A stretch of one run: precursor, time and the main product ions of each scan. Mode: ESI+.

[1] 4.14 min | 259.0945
Major [above 20% of base peak]: [259.0940]
Minor [below 20%]: [258.1030, 258.9883]

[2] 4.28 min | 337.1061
Major [above 20% of base peak]: [337.1048]
Minor [below 20%]: [142.0868, 226.1575, 227.1572, 307.1004, 335.1876, 335.2249]

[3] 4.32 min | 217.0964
Major [above 20% of base peak]: [77.0376, 171.0311, 172.9475, 179.1781, 185.1068, 187.0711, 190.1021, 193.0965, 195.0527, 197.0118, 198.0513, 202.0023, 213.9954, 215.0175]

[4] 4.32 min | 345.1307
Major [above 20% of base peak]: [105.0331, 149.0598, 163.0760, 179.0715, 345.1331]
Minor [below 20%]: [135.0440, 148.1251, 150.0636, 164.0760, 180.0741, 191.0603, 209.0476, 236.1234, 261.1613]

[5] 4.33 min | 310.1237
Major [above 20% of base peak]: [100.0211, 116.0162, 118.0313, 166.9562]
Minor [below 20%]: [82.9879, 101.0244, 173.1148, 184.9645, 223.0179, 254.0601, 279.0765, 291.1865, 293.2144, 310.1230]

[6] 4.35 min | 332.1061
Major [above 20% of base peak]: [140.0147, 149.0610, 177.0305, 332.1072]
Minor [below 20%]: [105.0404, 142.0120, 150.0633, 158.0219, 173.1445, 178.0356, 183.1227, 195.0443, 276.0421, 295.1972]

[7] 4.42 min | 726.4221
Major [above 20% of base peak]: [478.2715, 726.4243]
Minor [below 20%]: [150.0668, 209.0419, 341.2140, 352.2351, 375.2309, 478.2162, 479.2794, 487.3367, 496.1599, 533.2127, 547.1445, 603.3514]

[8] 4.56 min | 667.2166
Major [above 20% of base peak]: [337.1049, 353.1006]
Minor [below 20%]: [95.0484, 169.1000, 227.1408, 335.2198, 338.1088, 339.1140, 354.1033, 355.1069, 549.2203, 609.2511]

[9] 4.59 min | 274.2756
Major [above 20% of base peak]: [274.2746]
Minor [below 20%]: [88.0774, 89.0712, 106.0852, 143.0883, 157.0637, 199.1497, 205.1153, 238.1804, 256.2686, 257.2632, 257.9702, 266.1769, 269.0459]

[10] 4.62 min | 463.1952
Major [above 20% of base peak]: [463.1955]
Minor [below 20%]: [149.0590, 172.1402, 229.1031, 241.1969, 260.0606, 296.2414, 347.1092, 352.1571, 357.1787, 365.0490, 384.1723, 461.2148, 461.2520]

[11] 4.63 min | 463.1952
Major [above 20% of base peak]: [463.1942]
Minor [below 20%]: [105.0346, 150.0803, 187.2190, 233.0838, 239.0331, 261.0977, 283.0026, 301.2076, 347.1099, 383.1747, 444.6907, 460.7895, 461.2502]

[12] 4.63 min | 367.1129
Major [above 20% of base peak]: [365.1352, 367.1140]
Minor [below 20%]: [135.0506, 141.0785, 142.1620, 148.9795, 178.1329, 179.0096, 203.0583, 231.0515, 269.0820, 344.1242, 357.2055, 365.2294]

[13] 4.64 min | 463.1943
Major [above 20% of base peak]: [463.1949]
Minor [below 20%]: [125.0923, 207.1513, 208.0572, 271.1148, 282.0652, 305.1565, 310.1332, 347.1108, 348.1111, 374.2709, 433.2030, 443.0342, 461.2940]

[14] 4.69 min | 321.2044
Major [above 20% of base peak]: [321.2020]
Minor [below 20%]: [137.0555, 161.1317, 179.0076, 185.0556, 209.1187, 218.1046, 237.0866, 261.0714, 261.2287, 262.0848, 267.0334, 290.1729, 319.1940]

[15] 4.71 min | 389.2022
Major [above 20% of base peak]: [238.0995, 266.1285]
Minor [below 20%]: [140.0071, 163.0105, 182.0351, 191.0410, 201.0430, 208.9998, 210.0668, 219.0616, 247.1026, 265.0603, 267.1299, 321.1205]

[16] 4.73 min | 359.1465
Major [above 20% of base peak]: [163.0739, 359.1478]
Minor [below 20%]: [75.0426, 99.0811, 105.0337, 127.0797, 131.0799, 160.9973, 193.1274, 215.1742, 301.2300, 314.8661, 347.1983, 357.2786]

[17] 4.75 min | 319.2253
Major [above 20% of base peak]: [319.2238]
Minor [below 20%]: [147.1214, 149.0587, 151.0591, 201.0061, 213.1788, 271.9089, 280.8133, 281.0395, 296.7038, 298.1252, 303.1491, 312.0753, 317.2146]

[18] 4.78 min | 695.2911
Major [above 20% of base peak]: [635.2639, 695.2941]
Minor [below 20%]: [167.0387, 167.0887, 169.1059, 183.1055, 383.1127, 387.1721, 416.7842, 515.2242, 543.2024, 575.2516, 636.2602, 637.2823]

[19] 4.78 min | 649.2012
Major [above 20% of base peak]: [335.0889, 337.1049]
Minor [below 20%]: [261.1168, 335.0348, 336.0961, 337.2341, 338.1073]

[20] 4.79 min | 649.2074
Major [above 20% of base peak]: [337.1061, 338.1093]
Minor [below 20%]: [335.0875, 335.2187, 336.0643, 336.2238]

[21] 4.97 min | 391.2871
Major [above 20% of base peak]: [145.1017, 309.2568, 337.2511, 355.2643, 356.2678, 373.2738, 374.2796, 391.2845]
Minor [below 20%]: [199.1463, 201.1647, 213.1627, 215.1781, 310.2610, 319.2423]

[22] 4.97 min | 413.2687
Major [above 20% of base peak]: [413.2665]
Minor [below 20%]: [129.0696, 146.0161, 149.0591, 177.0563, 247.0959, 257.0772, 289.0449, 300.1166, 312.1443, 319.1895, 365.1716, 388.1076, 411.2375]

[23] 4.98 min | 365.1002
Major [above 20% of base peak]: [365.1003]
Minor [below 20%]: [94.0737, 113.0617, 150.0682, 175.1117, 181.0579, 233.0323, 243.0944, 259.1742, 283.0333, 302.2135, 358.1447, 363.1976, 363.2190]

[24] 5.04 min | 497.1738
Major [above 20% of base peak]: [497.1788]
Minor [below 20%]: [129.0528, 149.0603, 219.0882, 247.1660, 261.0753, 261.1144, 262.1094, 277.0678, 365.2677, 375.1448, 376.1542, 461.3170, 494.2563]

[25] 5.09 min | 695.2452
Major [above 20% of base peak]: [337.1047, 381.1308, 382.1366]
Minor [below 20%]: [335.2233, 337.2448, 337.3497, 338.1090, 373.0044, 383.1384, 439.1715, 466.2291, 533.2560, 567.5974, 692.3889]

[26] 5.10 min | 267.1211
Major [above 20% of base peak]: [267.1219]
Minor [below 20%]: [97.1013, 110.9951, 150.0998, 178.0517, 178.9996, 196.1137, 206.0611, 212.0620, 244.9717, 251.2008, 257.1166, 261.0999, 265.1756]

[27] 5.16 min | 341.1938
Major [above 20% of base peak]: [163.0738, 341.1937]
Minor [below 20%]: [105.0339, 153.0240, 155.1057, 159.0670, 204.0847, 208.8619, 267.0266, 269.1355, 310.7019, 314.2062, 339.1131, 339.2542]

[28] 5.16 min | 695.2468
Major [above 20% of base peak]: [337.1042, 381.1339, 382.1382]
Minor [below 20%]: [135.1172, 289.9716, 335.2259, 337.2367, 338.1066, 339.1139, 379.1812, 380.9903, 381.0608, 383.1444, 693.4567]

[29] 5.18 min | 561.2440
Major [above 20% of base peak]: [501.2282, 561.2462]
Minor [below 20%]: [187.0550, 205.0598, 261.1423, 298.1682, 334.1047, 338.1160, 363.2343, 381.1833, 441.1795, 502.2382, 541.2650, 559.2842]

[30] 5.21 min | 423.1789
Major [above 20% of base peak]: [423.1802]
Minor [below 20%]: [87.0457, 91.9829, 148.9802, 162.9888, 167.1122, 199.1511, 203.0206, 237.0279, 288.0648, 301.1783, 315.2108, 378.1463, 421.2937]

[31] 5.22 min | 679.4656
Major [above 20% of base peak]: [365.1359, 679.4613]
Minor [below 20%]: [137.1319, 151.0345, 335.2246, 337.1013, 338.1145, 355.0409, 365.0857, 365.2351, 366.1423, 490.2779, 557.3645, 677.2952]

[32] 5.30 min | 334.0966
Major [above 20% of base peak]: [149.0599, 334.0977]
Minor [below 20%]: [105.0334, 150.0632, 179.0028, 197.0128, 215.0218]

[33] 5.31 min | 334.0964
Major [above 20% of base peak]: [149.0598, 334.0963]
Minor [below 20%]: [105.0335, 150.0634, 179.0015, 197.0117, 215.0236]

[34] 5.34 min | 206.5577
Major [above 20% of base peak]: [105.0331, 179.0040, 195.0500, 197.0109]
Minor [below 20%]: [106.0370, 135.0797, 148.0865, 150.9794, 160.9899, 165.1156, 166.0979, 180.0007, 195.2401, 204.0524]

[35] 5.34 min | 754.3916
Major [above 20% of base peak]: [299.2585, 440.2774, 441.2095, 441.2803]
Minor [below 20%]: [149.0623, 155.0108, 268.2657, 300.2617, 337.1037, 422.2669, 423.2656, 442.2133, 442.2845, 443.2182]

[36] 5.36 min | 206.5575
Major [above 20% of base peak]: [105.0339, 195.0531]
Minor [below 20%]: [106.0358, 124.0906, 150.0696, 150.9858, 152.9628, 160.9920, 165.1145, 179.0055, 196.0333, 197.0136, 198.0617, 204.0523]

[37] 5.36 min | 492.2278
Major [above 20% of base peak]: [149.0597, 334.0976]
Minor [below 20%]: [105.0333, 179.0014, 197.0119, 215.0247, 267.0546, 335.1006, 336.0934, 371.0809, 389.0891, 475.1070]

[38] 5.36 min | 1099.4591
Major [above 20% of base peak]: [1099.4568]
Minor [below 20%]: [155.0875, 167.0896, 417.2453, 537.2853, 739.3376, 799.3577, 859.3521, 860.3754, 919.4044, 979.4109, 980.4312, 1039.4348, 1040.4338]

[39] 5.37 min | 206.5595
Major [above 20% of base peak]: [105.0322, 124.0872, 148.0903, 165.1225, 195.0477, 197.0113, 204.0549]
Minor [below 20%]: [106.0387, 151.9826, 161.0026, 177.0365, 178.9996, 189.1308, 199.0141]

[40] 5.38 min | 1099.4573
Major [above 20% of base peak]: [1099.4592]
Minor [below 20%]: [131.0845, 219.1193, 417.2395, 679.3212, 739.3480, 799.3521, 859.3643, 860.3786, 919.3901, 920.3926, 979.4213, 1039.4268, 1040.4386]

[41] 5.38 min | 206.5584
Major [above 20% of base peak]: [105.0325, 197.0058]
Minor [below 20%]: [121.0674, 124.0919, 132.9664, 148.0878, 149.0611, 160.9932, 165.1109, 181.1086, 195.0533, 198.0121, 201.0275, 204.0562]

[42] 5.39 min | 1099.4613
Major [above 20% of base peak]: [1099.4553]
Minor [below 20%]: [195.1166, 417.2347, 477.2619, 537.2814, 619.2843, 679.3040, 740.3217, 799.3580, 859.3692, 919.3783, 979.4191, 1039.4348, 1040.4431]

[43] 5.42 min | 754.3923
Major [above 20% of base peak]: [299.2587, 440.2782]
Minor [below 20%]: [149.0603, 155.0108, 216.0612, 268.2640, 269.2592, 300.2614, 315.1145, 379.2282, 422.2628, 423.2740, 441.2812, 442.2878]

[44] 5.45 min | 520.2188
Major [above 20% of base peak]: [149.0591, 184.0745, 293.1011]
Minor [below 20%]: [105.0356, 109.1031, 125.0030, 150.0611, 163.0790, 193.0856, 245.2275, 334.0927, 337.1270, 348.1371, 517.3951]

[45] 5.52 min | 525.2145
Major [above 20% of base peak]: [525.2092]
Minor [below 20%]: [105.0310, 147.0440, 149.0625, 192.9993, 261.1093, 262.1116, 269.0803, 305.0998, 306.1117, 349.2646, 403.1752, 409.1211, 443.3473]

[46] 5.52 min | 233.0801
Major [above 20% of base peak]: [101.0224, 233.0785]
Minor [below 20%]: [102.0269, 103.0230, 105.0331, 133.0879, 135.0648, 158.0541, 158.0891, 166.0205, 175.9958, 176.0240, 185.1055, 210.0400]

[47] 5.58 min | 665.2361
Major [above 20% of base peak]: [337.1050, 351.1202]
Minor [below 20%]: [338.1112, 352.1235, 353.1280]

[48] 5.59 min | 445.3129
Major [above 20% of base peak]: [445.3146]
Minor [below 20%]: [105.0330, 135.0452, 137.0981, 149.0602, 169.0978, 187.1035, 212.0090, 279.0113, 285.0595, 330.6949, 388.1546, 404.2317, 425.2061]

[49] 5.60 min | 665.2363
Major [above 20% of base peak]: [337.1048, 351.1207, 352.1225]
Minor [below 20%]: [338.1088, 339.1123, 353.1246, 663.4218]

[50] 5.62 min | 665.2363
Major [above 20% of base peak]: [337.1058, 338.1070, 351.1209, 352.1236]
Minor [below 20%]: [335.1263, 339.1081, 353.1268, 663.4419]

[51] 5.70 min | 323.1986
Major [above 20% of base peak]: [136.9995, 211.0744, 267.1354]
Minor [below 20%]: [109.0055, 138.0044, 155.0096, 193.0615, 212.0786, 268.1384, 323.1986]

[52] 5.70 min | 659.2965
Major [above 20% of base peak]: [345.1805]
Minor [below 20%]: [89.0600, 221.1390, 289.1215, 323.1966, 337.1059, 338.1136, 346.1814]

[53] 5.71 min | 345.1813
Major [above 20% of base peak]: [163.0764, 345.1831]
Minor [below 20%]: [105.0339, 163.0465, 164.0794, 184.1218, 233.0575, 263.3222, 289.1104, 296.0974, 307.0909, 324.1721, 326.3059, 327.2389]

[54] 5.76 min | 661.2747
Major [above 20% of base peak]: [337.1032, 347.1609, 348.1574]
Minor [below 20%]: [291.1000, 292.1021, 337.2316, 338.1149, 345.1752, 346.1862, 349.1550, 351.1236, 353.2224, 365.1401, 637.0580]

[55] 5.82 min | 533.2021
Major [above 20% of base peak]: [362.1278, 503.1383]
Minor [below 20%]: [105.0332, 163.0755, 164.0792, 197.0129, 215.0232, 363.1326, 364.1284, 399.1098, 504.1401, 521.1486]

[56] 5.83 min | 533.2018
Major [above 20% of base peak]: [362.1278]
Minor [below 20%]: [105.0331, 106.0362, 163.0765, 164.0800, 197.0163, 215.0239, 363.1280, 364.1393, 399.1211, 503.1380, 504.1424, 521.1508, 531.3716]

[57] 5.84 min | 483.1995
Major [above 20% of base peak]: [483.1992]
Minor [below 20%]: [80.9468, 134.0374, 163.0744, 165.0864, 233.0736, 261.1074, 313.2769, 339.2878, 340.2921, 365.1265, 480.2141, 480.3030, 481.2170]

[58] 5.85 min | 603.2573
Major [above 20% of base peak]: [261.1118, 365.1374, 366.1407]
Minor [below 20%]: [89.0605, 119.0651, 133.0749, 163.0733, 261.0184, 262.1140, 265.1598, 335.8521, 365.2500, 367.1345, 601.4114]

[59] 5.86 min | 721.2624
Major [above 20% of base peak]: [163.0747, 365.1364, 366.1411, 379.1146]
Minor [below 20%]: [219.1191, 247.1407, 367.1384, 380.1175, 381.1129, 382.1183, 407.1747, 719.4172]

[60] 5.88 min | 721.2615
Major [above 20% of base peak]: [365.1366, 379.1163]
Minor [below 20%]: [163.0764, 233.1893, 276.9737, 366.1386, 380.1193, 381.1023, 552.3073, 623.2950, 665.3342, 717.9338]

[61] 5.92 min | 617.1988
Major [above 20% of base peak]: [87.0431, 617.2018]
Minor [below 20%]: [205.0897, 249.1275, 263.2417, 277.1041, 311.2326, 332.2073, 365.1371, 434.1907, 439.1875, 449.2342, 461.2978, 493.7434]

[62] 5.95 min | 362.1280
Major [above 20% of base peak]: [105.0333, 163.0757]
Minor [below 20%]: [164.0788, 301.1097, 362.1288]

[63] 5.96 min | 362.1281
Major [above 20% of base peak]: [105.0333, 163.0756]
Minor [below 20%]: [106.0367, 164.0792, 215.0226, 301.1095, 362.1288]

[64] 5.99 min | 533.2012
Major [above 20% of base peak]: [163.0757, 362.1286]
Minor [below 20%]: [105.0337, 149.0611, 179.0030, 197.0122, 215.0229, 301.1091, 363.1306, 381.1003, 399.1132, 503.1382, 504.1425, 521.1495]

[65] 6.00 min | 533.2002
Major [above 20% of base peak]: [362.1284]
Minor [below 20%]: [105.0330, 163.0751, 164.0792, 179.0014, 197.0127, 215.0227, 301.1103, 363.1306, 364.1252, 399.1109, 503.1375, 504.1412, 521.1479]

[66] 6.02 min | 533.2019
Major [above 20% of base peak]: [362.1280]
Minor [below 20%]: [105.0334, 163.0757, 179.0010, 197.0130, 215.0233, 301.1094, 363.1297, 364.1273, 399.1124, 400.1157, 503.1376, 504.1408, 521.1487]

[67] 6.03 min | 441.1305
Major [above 20% of base peak]: [163.0754]
Minor [below 20%]: [101.0712, 105.0327, 164.0784]

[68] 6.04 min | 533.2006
Major [above 20% of base peak]: [362.1282]
Minor [below 20%]: [105.0334, 163.0755, 179.0045, 197.0137, 215.0211, 301.1094, 363.1311, 364.1261, 399.1098, 503.1374, 504.1387, 521.1484]

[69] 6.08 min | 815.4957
Major [above 20% of base peak]: [813.0110, 813.5131, 815.4901]
Minor [below 20%]: [89.0611, 133.0850, 144.0784, 166.0928, 177.1118, 221.1352, 243.1530, 247.2048, 265.1645, 291.2295, 772.4345]

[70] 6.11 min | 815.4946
Major [above 20% of base peak]: [813.0108, 813.5129, 815.4899]
Minor [below 20%]: [89.0596, 133.0854, 144.0786, 166.0914, 177.1131, 221.1385, 247.2049, 265.1642, 291.2347, 451.2318, 812.4804]

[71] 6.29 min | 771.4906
Major [above 20% of base peak]: [771.4875]
Minor [below 20%]: [85.1006, 89.0575, 133.0834, 177.1005, 331.1730, 495.2583, 685.3783, 767.5298, 768.4675, 768.5366, 768.9924, 769.3507, 769.4848]

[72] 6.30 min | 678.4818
Major [above 20% of base peak]: [337.1064, 365.1356, 366.1407, 379.1498, 678.4795]
Minor [below 20%]: [89.0609, 133.0866, 209.1180, 247.2057, 291.2318, 338.1109, 380.1575, 661.4494, 662.4559]

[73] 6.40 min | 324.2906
Major [above 20% of base peak]: [324.2860]
Minor [below 20%]: [79.0207, 81.0668, 97.1002, 123.1121, 124.9591, 137.1338, 226.1866, 240.2297, 245.2286, 283.2604, 306.2743, 306.3257, 307.2635]

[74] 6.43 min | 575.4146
Major [above 20% of base peak]: [575.4133]
Minor [below 20%]: [85.0994, 133.0848, 149.0938, 163.0722, 221.1352, 261.1093, 291.2368, 337.1052, 338.1061, 365.1338, 498.0978, 573.3954, 573.8530]

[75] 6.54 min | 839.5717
Major [above 20% of base peak]: [839.5709]
Minor [below 20%]: [133.0854, 835.6199, 836.6240]

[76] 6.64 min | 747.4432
Major [above 20% of base peak]: [445.2337, 446.2366]
Minor [below 20%]: [179.0679, 315.0969, 333.1092, 389.1702, 447.2394]

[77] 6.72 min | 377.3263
Major [above 20% of base peak]: [89.0595, 133.0858, 177.1128, 195.1226, 377.3287]
Minor [below 20%]: [85.1003, 99.1166, 107.0652, 113.1328, 127.1474, 151.0963, 183.2111, 196.1253, 271.2645]

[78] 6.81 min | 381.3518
Major [above 20% of base peak]: [159.1178, 381.3549]
Minor [below 20%]: [95.0836, 107.0865, 119.0848, 133.1003, 135.1238, 145.1021, 147.1160, 173.1411, 199.1541, 241.1965, 339.3075, 379.3317]

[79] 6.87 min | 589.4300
Major [above 20% of base peak]: [589.4287]
Minor [below 20%]: [109.0982, 111.1181, 141.1645, 191.7737, 275.1140, 322.1220, 325.3481, 337.1028, 351.1271, 359.1779, 586.4744, 586.6711, 587.4653]

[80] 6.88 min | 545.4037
Major [above 20% of base peak]: [545.4021]
Minor [below 20%]: [211.1343, 221.1472, 233.0813, 242.2861, 259.1134, 305.1682, 337.1049, 371.2716, 388.1941, 507.4042, 543.3218, 543.4020, 543.4909]

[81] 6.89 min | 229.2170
Major [above 20% of base peak]: [229.2134]
Minor [below 20%]: [81.0685, 85.1005, 89.0592, 97.1002, 103.0777, 109.1014, 121.0992, 131.1158, 143.0599, 154.1299, 157.1267, 215.1182, 217.0180]

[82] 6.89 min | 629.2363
Major [above 20% of base peak]: [629.2363]
Minor [below 20%]: [261.1100, 287.0891, 325.2007, 337.1072, 338.1098, 409.1253, 507.1956, 508.2064, 611.4596, 612.4713, 626.3499, 627.3826, 627.4188]

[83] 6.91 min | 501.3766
Major [above 20% of base peak]: [499.3754, 501.3763]
Minor [below 20%]: [89.0598, 97.1039, 105.0724, 139.1103, 175.1344, 275.2364, 283.1711, 395.2201, 431.1673, 457.2812, 498.2807, 498.3677]

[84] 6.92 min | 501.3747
Major [above 20% of base peak]: [499.3761, 501.3782]
Minor [below 20%]: [81.0687, 135.1228, 149.0464, 154.0207, 275.1887, 310.2818, 373.0691, 395.2285, 484.3450, 485.3225, 493.3215, 498.3585]

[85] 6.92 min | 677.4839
Major [above 20% of base peak]: [337.1033, 365.1370, 677.4828]
Minor [below 20%]: [149.0570, 190.1713, 234.1948, 243.1028, 338.1101, 365.0981, 366.1411, 588.0037, 674.5314, 675.3949, 675.4735]

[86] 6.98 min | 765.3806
Major [above 20% of base peak]: [451.2667]
Minor [below 20%]: [133.0873, 337.1043, 338.1107, 452.2740, 453.2743, 763.4487, 763.5231]

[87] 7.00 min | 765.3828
Major [above 20% of base peak]: [337.1058, 451.2658, 452.2679]
Minor [below 20%]: [89.0607, 338.1076, 365.1465, 451.1694, 453.2731]

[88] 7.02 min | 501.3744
Major [above 20% of base peak]: [499.3748, 501.3762]
Minor [below 20%]: [133.0893, 161.1328, 300.0627, 304.1912, 350.6665, 385.1880, 425.2579, 465.3629, 482.3953, 498.3180, 498.3724, 499.2953]

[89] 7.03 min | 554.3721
Major [above 20% of base peak]: [554.3726]
Minor [below 20%]: [81.0306, 101.1004, 157.1205, 186.1279, 192.1114, 231.1187, 245.1698, 283.2251, 355.2879, 389.2495, 551.2469, 551.3665, 552.3977]

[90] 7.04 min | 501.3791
Major [above 20% of base peak]: [499.3744, 501.3778]
Minor [below 20%]: [129.0690, 154.0868, 239.2115, 339.2710, 433.1256, 469.3003, 481.4015, 482.3820, 483.3112, 498.3595, 499.2848, 499.8296]

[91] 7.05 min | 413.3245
Major [above 20% of base peak]: [413.3226]
Minor [below 20%]: [109.1010, 125.1347, 147.1178, 159.1218, 161.0959, 175.1125, 196.1266, 272.7881, 273.2156, 317.1512, 395.3612, 411.3034, 411.3635]

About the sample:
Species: Homo sapiens
MS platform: maXis
Preparation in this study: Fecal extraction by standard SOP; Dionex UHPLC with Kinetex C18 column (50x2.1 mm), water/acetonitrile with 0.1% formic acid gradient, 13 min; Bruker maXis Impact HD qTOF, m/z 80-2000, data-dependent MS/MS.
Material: feces
Title: Danone fermentation study
